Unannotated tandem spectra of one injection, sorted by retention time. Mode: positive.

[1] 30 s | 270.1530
#Peak m/z	I
86.090	14.6
91.048	10.9
93.065	9.1
103.051	10.5
121.060	100.0
122.062	13.8
132.104	8.4
136.086	8.6
137.042	45.5
211.105	16.2

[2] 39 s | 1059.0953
#Peak m/z	I
93.061	5.4
121.060	72.9
121.090	7.0
122.062	6.8
138.087	100.0
139.092	7.5
199.154	6.0
776.090	5.7
922.012	39.6
923.006	7.0

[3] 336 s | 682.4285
#Peak m/z	I
198.905	13.1
276.942	13.6
295.163	14.9
341.207	12.0
399.927	12.2
409.161	100.0
410.172	29.0
429.197	14.3
517.126	14.3
635.323	13.4

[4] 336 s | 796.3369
#Peak m/z	I
183.102	6.2
187.062	6.2
237.134	7.8
286.128	6.8
409.163	100.0
410.161	38.5
410.214	7.7
411.165	11.2
451.192	8.9
683.367	7.0

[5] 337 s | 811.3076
#Peak m/z	I
252.807	12.5
274.269	12.3
339.147	11.1
409.156	14.9
425.137	100.0
426.136	50.2
440.255	11.3
496.749	12.6
585.090	11.3
793.447	12.8

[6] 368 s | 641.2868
#Peak m/z	I
119.081	20.1
175.045	21.7
233.075	46.8
242.078	15.9
300.111	97.2
302.111	17.8
367.146	100.0
368.147	26.3
434.187	43.0
436.189	16.3

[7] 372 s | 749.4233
#Peak m/z	I
107.084	5.1
119.080	8.2
133.062	4.6
230.034	4.0
309.177	4.5
335.215	10.0
437.192	100.0
437.248	5.5
438.198	23.5
439.198	10.0

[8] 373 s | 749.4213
#Peak m/z	I
119.083	10.4
129.048	6.2
184.069	6.6
335.219	8.0
337.227	8.7
339.252	6.6
357.204	6.4
430.210	6.0
437.194	100.0
438.196	26.2

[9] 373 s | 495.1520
#Peak m/z	I
89.013	15.3
91.088	16.7
114.087	16.2
120.086	15.7
184.068	20.5
258.087	17.4
306.282	15.0
365.081	14.6
437.195	100.0
438.197	28.2

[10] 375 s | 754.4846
#Peak m/z	I
111.075	9.7
169.123	8.7
214.146	10.6
215.066	8.4
337.162	8.6
431.139	8.9
437.194	100.0
438.197	34.1
439.196	17.2
579.138	8.8

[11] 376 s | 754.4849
#Peak m/z	I
184.064	14.9
313.048	6.7
338.232	7.6
357.213	8.1
417.008	7.0
437.191	100.0
438.194	45.1
439.202	12.7
535.149	7.2
622.194	6.6

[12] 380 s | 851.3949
#Peak m/z	I
104.102	16.8
125.104	13.1
346.274	13.8
437.192	100.0
438.192	43.7
476.946	16.8
565.173	15.2
663.348	14.7
777.513	17.3
799.016	15.2

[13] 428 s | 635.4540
#Peak m/z	I
335.215	12.4
337.202	37.4
338.203	11.7
339.190	44.7
340.193	19.4
343.141	10.3
343.223	13.0
355.215	100.0
356.220	11.6
357.208	8.6

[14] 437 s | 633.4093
#Peak m/z	I
125.055	12.7
157.106	12.3
199.134	12.9
333.217	13.1
339.190	100.0
340.192	13.6
351.181	24.3
355.211	37.4
369.192	42.6
370.235	16.5

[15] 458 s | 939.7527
#Peak m/z	I
133.108	10.0
341.205	38.4
342.204	19.0
345.234	35.4
357.231	13.0
375.250	14.3
639.488	100.0
640.494	36.4
640.578	9.7
641.492	12.9

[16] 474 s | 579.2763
#Peak m/z	I
113.108	11.7
163.075	10.8
182.106	9.9
236.125	11.1
255.151	10.7
299.155	9.9
343.225	9.6
576.418	22.1
577.428	9.9
579.275	100.0

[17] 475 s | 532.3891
#Peak m/z	I
152.150	19.9
176.059	35.1
232.068	27.5
234.110	21.5
255.120	20.3
282.274	21.5
304.286	20.3
322.241	20.6
337.199	22.8
532.385	100.0

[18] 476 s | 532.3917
#Peak m/z	I
140.059	25.3
164.066	17.9
202.111	17.9
229.142	20.8
236.165	21.8
343.228	18.6
463.430	23.1
489.207	22.1
529.395	19.2
532.389	100.0

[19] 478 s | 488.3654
#Peak m/z	I
163.146	15.0
171.133	14.7
225.083	15.2
251.072	15.2
305.150	16.4
326.272	15.4
343.212	19.2
343.238	20.0
481.792	14.3
488.362	100.0

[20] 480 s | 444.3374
#Peak m/z	I
104.098	18.3
143.020	14.7
175.027	13.9
202.128	15.7
205.975	14.4
261.135	15.5
365.242	14.7
389.372	14.4
411.293	16.5
444.336	100.0

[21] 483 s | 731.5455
#Peak m/z	I
184.071	54.7
377.267	100.0
378.270	21.1
379.268	6.4
591.536	3.0

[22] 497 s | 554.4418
#Peak m/z	I
115.032	17.0
123.113	34.2
124.991	14.5
205.086	16.3
225.197	13.8
226.113	17.0
240.242	14.7
283.261	58.1
340.320	100.0
341.325	29.7

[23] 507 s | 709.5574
#Peak m/z	I
184.071	28.3
185.075	14.0
186.079	6.2
349.205	6.0
353.265	100.0
354.270	15.0
355.268	7.0
379.281	85.8
380.284	18.4
381.290	5.9

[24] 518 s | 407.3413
#Peak m/z	I
154.059	2.0
182.079	10.4
183.085	5.2
184.069	4.7
195.087	4.3
209.104	2.0
209.137	2.2
264.267	5.4
405.387	2.0
407.342	100.0

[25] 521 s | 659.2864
#Peak m/z	I
79.049	15.2
144.058	16.6
145.108	12.9
223.081	14.8
333.133	12.9
379.281	13.9
415.164	24.7
526.165	13.3
639.305	23.1
659.287	100.0

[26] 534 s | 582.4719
#Peak m/z	I
102.088	34.4
115.010	18.7
123.116	18.0
229.104	19.9
311.292	44.1
325.212	22.3
368.350	100.0
369.363	28.2
397.365	31.3
582.464	25.8

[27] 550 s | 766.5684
#Peak m/z	I
101.064	14.6
146.977	21.3
184.071	100.0
185.074	12.4
195.002	12.1
404.310	16.6
623.510	15.9
708.507	16.6
709.509	13.7
766.574	29.2

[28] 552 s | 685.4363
#Peak m/z	I
108.080	17.9
142.030	15.6
184.072	25.3
184.118	14.5
286.178	14.9
327.226	17.0
350.267	14.9
409.258	16.6
548.480	14.7
685.433	100.0

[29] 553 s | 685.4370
#Peak m/z	I
149.074	13.6
151.007	12.9
155.112	12.1
175.098	12.5
184.070	18.5
187.152	12.5
203.178	14.4
232.253	12.7
279.260	12.7
685.436	100.0

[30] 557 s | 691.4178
#Peak m/z	I
83.080	11.6
184.070	39.1
295.244	11.1
479.277	12.1
547.465	16.4
549.492	31.6
687.478	11.9
688.709	11.1
689.500	13.5
691.417	100.0

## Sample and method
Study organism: Homo sapiens
Acquired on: maXis
Preparation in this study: Sputum-derived communities cultured in tubes, sectioned by depth, extracted with solvent; LC-MS/MS on a Bruker maXis.
This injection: material: sputum culture section
Data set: 3D WinCF Tubes
Tags: cystic fibrosis
